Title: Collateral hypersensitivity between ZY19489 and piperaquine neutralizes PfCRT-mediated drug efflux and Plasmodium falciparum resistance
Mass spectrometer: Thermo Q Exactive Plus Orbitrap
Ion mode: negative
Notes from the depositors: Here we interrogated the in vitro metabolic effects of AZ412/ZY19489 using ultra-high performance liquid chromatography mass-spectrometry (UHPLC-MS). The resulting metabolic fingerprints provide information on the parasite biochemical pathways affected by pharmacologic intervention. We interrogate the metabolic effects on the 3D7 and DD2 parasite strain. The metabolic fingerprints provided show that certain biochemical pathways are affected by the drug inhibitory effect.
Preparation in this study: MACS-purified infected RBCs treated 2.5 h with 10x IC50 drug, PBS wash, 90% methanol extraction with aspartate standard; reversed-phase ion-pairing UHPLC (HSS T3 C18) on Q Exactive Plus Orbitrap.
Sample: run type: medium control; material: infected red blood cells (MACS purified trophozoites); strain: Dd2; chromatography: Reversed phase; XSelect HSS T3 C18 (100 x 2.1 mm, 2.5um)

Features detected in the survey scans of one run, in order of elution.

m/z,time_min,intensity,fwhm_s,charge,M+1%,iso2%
143.108,9.07,1.3e5,308,-,-,-
156.103,9.14,5.7e5,251,-,-,-
116.929,9.14,1.7e5,75,-,-,-
177.021,9.14,1.0e5,60,-,-,-
149.061,9.14,9.3e4,89,-,-,-
130.944,9.14,8.6e4,70,-,-,-
100.934,9.14,8.1e4,72,-,-,-
160.935,9.18,1.4e5,41,-,-,-
85.029,9.18,1.2e5,42,-,-,-
159.066,9.18,1.1e5,80,-,-,-
105.017,9.18,9.7e4,40,-,-,-
280.177,9.18,9.0e4,186,-,-,-
213.186,9.18,8.1e4,437,-,-,-
202.987,9.18,7.0e4,51,-,-,-
140.108,9.19,9.1e4,198,-,-,-
119.947,9.24,9.8e4,5,-,-,-
181.947,9.25,9.5e4,8,-,-,-
143.991,9.27,3.2e5,18,-,-,-
159.965,9.34,3.4e5,13,-,-,-
254.136,9.35,1.9e5,10,1,9,-
161.913,9.36,2.9e5,12,-,-,-
243.899,9.36,1.5e5,11,-,-,-
225.927,9.37,2.2e5,13,-,-,-
134.047,9.40,7.7e4,12,-,-,-
231.943,9.43,1.2e5,15,-,-,-
218.140,9.50,5.9e5,89,-,-,-
96.970,9.50,4.8e5,3,-,-,-
100.040,9.50,2.9e5,74,-,-,-
171.139,9.50,1.5e5,361,-,-,-
119.947,9.50,7.4e4,5,-,-,-
134.047,9.50,7.3e4,21,-,-,-
218.140,9.76,3.6e5,9,-,-,-
159.103,9.97,5.0e5,5,-,-,-
214.181,9.97,4.4e5,23,-,-,-
218.140,9.97,4.4e5,26,-,-,-
308.208,9.98,1.1e5,130,1,18,-
136.040,10.08,1.2e5,10,1,8,-
214.181,10.12,5.9e5,9,-,-,-
159.103,10.12,5.5e5,9,-,-,-
155.072,10.12,4.7e5,33,-,-,-
160.936,10.12,1.8e5,191,-,-,-
214.181,10.20,5.8e5,5,-,-,-
217.003,10.20,4.1e5,47,-,-,-
416.022,10.20,7.7e4,365,-,-,-
159.103,10.21,5.4e5,12,-,-,-
144.045,10.35,3.9e5,8,1,9,-
159.103,10.40,5.2e5,6,-,-,-
159.103,10.46,5.1e5,7,-,-,-
159.103,10.75,6.0e5,13,-,-,-
217.003,10.76,5.0e5,123,1,8,-
155.072,10.76,5.0e5,18,-,-,-
159.103,10.78,5.5e5,4,-,-,-
202.988,10.83,1.0e5,159,-,-,-
159.103,10.86,5.9e5,7,-,-,-
175.042,10.86,2.5e5,137,-,-,-
173.026,10.86,7.4e4,154,-,-,-
177.021,10.87,6.6e4,167,-,-,-
155.072,10.88,5.1e5,6,-,-,-
245.114,10.89,6.2e4,7,-,-,-
155.072,10.97,5.1e5,5,-,-,-
260.024,11.01,6.7e4,7,-,-,-
159.103,11.02,5.9e5,5,-,-,-
275.187,11.03,6.3e4,408,-,-,-
153.031,11.09,1.1e5,6,-,-,-
326.234,11.13,1.1e5,400,-,-,-
110.958,11.14,2.5e5,7,-,-,-
218.103,11.34,8.8e4,48,-,-,-
196.843,11.46,9.0e4,7,-,-,-
126.905,11.47,9.3e4,7,-,-,-
206.032,11.49,1.0e5,6,-,-,-
223.020,11.50,1.2e5,262,-,-,-
218.104,11.50,1.0e5,9,1,11,-
155.072,11.52,5.8e5,30,-,-,-
157.087,11.52,4.6e5,3,-,-,-
172.098,11.52,4.1e5,33,-,-,-
205.072,11.52,7.1e4,43,-,-,-
153.031,11.58,8.7e4,6,-,-,-
116.035,11.65,2.2e5,31,-,-,-
172.098,11.72,5.4e5,12,-,-,-
155.072,11.73,6.0e5,16,-,-,-
208.075,11.73,9.6e4,106,-,-,-
171.066,11.84,3.4e5,11,1,11,-
205.072,11.88,7.1e4,11,-,-,-
155.011,11.89,1.2e5,87,-,-,-
177.077,11.97,2.9e5,82,-,-,-
174.899,11.98,1.2e5,6,-,-,-
172.901,11.98,1.2e5,6,-,-,-
205.072,11.98,8.2e4,5,-,-,-
177.040,12.06,1.7e5,2,-,-,-
133.009,12.08,7.2e4,170,-,-,-
177.041,12.11,5.5e5,4,1,7,-
153.016,12.13,3.9e5,151,-,-,-
116.035,12.13,3.7e5,24,1,4,-
152.019,12.13,2.8e5,151,-,-,-
212.166,12.13,2.3e5,446,-,-,-
213.150,12.13,9.1e4,366,-,-,-
157.087,12.14,5.0e5,46,-,-,-
209.059,12.14,3.4e5,31,1,10,34
274.203,12.14,1.8e5,447,-,-,-
262.130,12.14,6.8e4,31,-,-,-
272.187,12.17,1.3e5,448,-,-,-
254.080,12.20,2.4e5,6,1,10,33
316.250,12.20,6.5e4,362,-,-,-
246.096,12.20,6.4e4,6,-,-,-
126.953,12.21,4.8e5,3,-,-,-
281.099,12.21,7.2e4,6,-,-,-
219.087,12.22,5.2e5,62,1,11,-
277.077,12.40,7.7e4,6,-,-,-
255.172,12.40,7.4e4,370,-,-,-
232.119,12.42,5.5e5,166,1,11,-
205.072,12.44,1.1e5,87,-,-,-
147.066,12.45,5.2e5,6,1,7,-
117.019,12.50,3.8e5,15,1,5,-
172.041,12.59,2.7e5,7,1,12,-
210.150,12.60,2.7e5,42,-,-,-
219.143,12.61,9.8e4,255,-,-,-
110.025,12.66,1.0e5,5,-,-,-
183.028,12.71,1.0e5,31,-,-,-
344.281,12.73,1.3e5,9,1,19,-
157.087,12.78,5.2e5,27,-,-,-
200.166,12.78,1.5e5,54,-,-,-
235.073,12.78,1.2e5,6,-,-,-
344.245,12.78,1.0e5,300,-,-,-
142.051,12.79,1.4e5,19,-,-,-
150.024,12.79,1.2e5,144,-,-,-
173.101,12.79,1.0e5,85,-,-,-
342.229,12.79,9.6e4,361,-,-,-
207.049,12.79,8.0e4,28,-,-,-
112.004,12.83,7.8e4,5,-,-,-
246.171,12.84,1.8e5,140,-,-,-
127.001,12.86,1.9e5,263,-,-,-
155.033,12.87,7.3e4,48,-,-,-
115.004,12.92,1.4e5,14,-,-,-
179.015,12.93,6.6e4,44,-,-,-
261.134,12.97,6.4e4,68,-,-,-
245.034,12.98,1.5e5,21,-,-,-
144.067,12.98,1.4e5,11,-,-,-
161.082,12.98,7.4e4,25,-,-,-
179.015,13.06,7.0e4,5,-,-,-
247.072,13.10,7.7e4,11,-,-,-
157.087,13.14,5.3e5,26,-,-,-
168.067,13.14,4.0e5,76,-,-,-
159.030,13.14,2.8e5,11,1,7,-
218.103,13.14,1.0e5,10,-,-,-
179.015,13.15,6.8e4,5,-,-,-
179.015,13.19,6.6e4,5,-,-,-
131.035,13.25,1.7e5,15,-,-,-
234.135,13.25,9.5e4,77,-,-,-
218.103,13.25,9.3e4,9,-,-,-
157.087,13.28,5.2e5,5,-,-,-
196.026,13.28,1.6e5,156,-,-,-
258.208,13.28,1.1e5,27,-,-,-
187.061,13.28,8.2e4,13,-,-,-
292.096,13.28,8.1e4,11,-,-,-
189.077,13.29,1.2e5,18,-,-,-
179.015,13.36,6.9e4,16,-,-,-
235.073,13.41,4.9e5,6,1,12,-
154.015,13.42,4.0e5,5,1,6,-
199.109,13.42,1.6e5,8,1,11,-
345.121,13.42,6.6e4,6,-,-,-
147.030,13.43,1.9e5,10,-,-,-
202.109,13.45,1.2e5,22,-,-,-
147.066,13.45,1.1e5,20,-,-,-
246.028,13.49,7.5e4,8,-,-,-
133.014,13.50,5.4e5,8,1,4,-
247.025,13.50,9.8e4,8,-,-,-
303.229,13.50,6.3e4,23,-,-,-
300.099,13.52,1.5e5,6,1,16,-
228.197,13.53,3.6e5,27,1,15,-
112.041,13.53,2.8e5,12,1,6,-
218.065,13.53,2.0e5,12,-,-,-
218.103,13.53,1.0e5,3,-,-,-
217.069,13.53,9.4e4,12,-,-,-
243.081,13.54,6.2e5,5,1,10,5
191.093,13.54,5.7e5,4,-,-,-
174.114,13.54,7.2e4,129,-,-,-
117.056,13.56,3.2e5,25,1,7,-
171.066,13.62,2.7e5,14,1,9,-
145.051,13.63,6.1e5,8,1,7,-
154.087,13.63,3.0e5,27,-,-,-
160.025,13.63,2.2e5,7,-,-,-
145.087,13.65,5.0e5,30,-,-,-
131.035,13.65,3.7e5,8,1,7,-
226.099,13.65,8.0e4,5,-,-,-
270.089,13.66,8.2e4,6,-,-,-
230.176,13.72,3.2e5,245,-,-,-
163.061,13.72,2.3e5,63,-,-,-
218.103,13.72,1.1e5,32,-,-,-
242.213,13.73,9.2e4,21,1,15,-
240.124,13.73,8.2e4,30,-,-,-
240.161,13.73,6.7e4,337,-,-,-
150.056,13.73,6.4e4,95,-,-,-
188.093,13.75,1.4e5,10,-,-,-
112.986,13.76,2.9e5,12,-,-,-
197.082,13.83,8.6e4,9,-,-,-
161.046,13.84,4.2e5,14,1,7,-
305.103,13.84,8.4e4,9,-,-,-
153.056,13.84,8.0e4,29,-,-,-
202.988,13.87,1.7e5,22,-,-,-
130.051,13.89,2.8e5,12,1,7,-
